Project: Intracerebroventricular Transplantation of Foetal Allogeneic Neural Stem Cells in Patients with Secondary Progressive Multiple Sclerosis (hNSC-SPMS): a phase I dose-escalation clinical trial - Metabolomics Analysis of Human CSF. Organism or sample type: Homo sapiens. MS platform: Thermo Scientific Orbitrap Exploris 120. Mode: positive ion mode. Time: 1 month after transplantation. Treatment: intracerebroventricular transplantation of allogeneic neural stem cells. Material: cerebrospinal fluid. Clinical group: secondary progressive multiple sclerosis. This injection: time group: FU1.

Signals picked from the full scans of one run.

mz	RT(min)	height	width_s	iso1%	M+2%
889.233	2.20	8.0e4	7	71	70
502.280	2.20	7.4e4	2	-	-
67.042	2.20	7.4e4	1	-	-
88.076	2.20	7.3e4	4	-	-
112.528	2.20	6.9e4	1	-	-
255.196	2.20	6.3e4	1	-	-
105.954	2.20	4.6e4	3	-	-
929.267	2.20	4.4e4	4	-	-
80.050	2.20	2.8e5	4	-	-
172.170	2.20	1.8e5	1	-	-
171.138	2.20	1.1e5	2	-	-
69.045	2.20	7.4e4	2	-	-
398.842	2.20	7.0e4	2	-	-
185.136	2.21	6.9e5	1	15	-
167.125	2.21	4.7e5	1	-	-
423.199	2.21	4.7e5	1	-	-
216.923	2.21	3.3e5	13	-	-
704.193	2.21	1.5e5	2	64	39
285.079	2.21	1.5e5	1	-	-
420.885	2.21	1.2e5	5	-	-
218.920	2.21	1.0e5	13	-	-
352.898	2.21	1.0e5	13	-	-
199.123	2.21	8.4e4	1	-	-
209.946	2.21	6.3e4	5	-	-
183.138	2.21	5.1e4	4	-	-
227.201	2.21	4.7e4	1	-	-
313.237	2.21	4.2e4	2	-	-
343.266	2.21	4.0e4	9	-	-
341.305	2.21	3.9e4	2	-	-
434.305	2.21	3.8e4	5	-	-
128.118	2.21	5.0e5	2	-	-
140.082	2.21	4.7e5	1	-	-
413.288	2.21	4.7e5	1	26	-
87.092	2.21	3.8e5	1	-	-
101.071	2.21	2.7e5	1	-	-
110.071	2.21	2.1e5	2	-	-
780.192	2.21	1.1e5	3	-	-
123.079	2.21	9.4e4	2	-	-
373.295	2.21	8.5e4	1	-	-
669.156	2.21	7.3e4	3	-	-
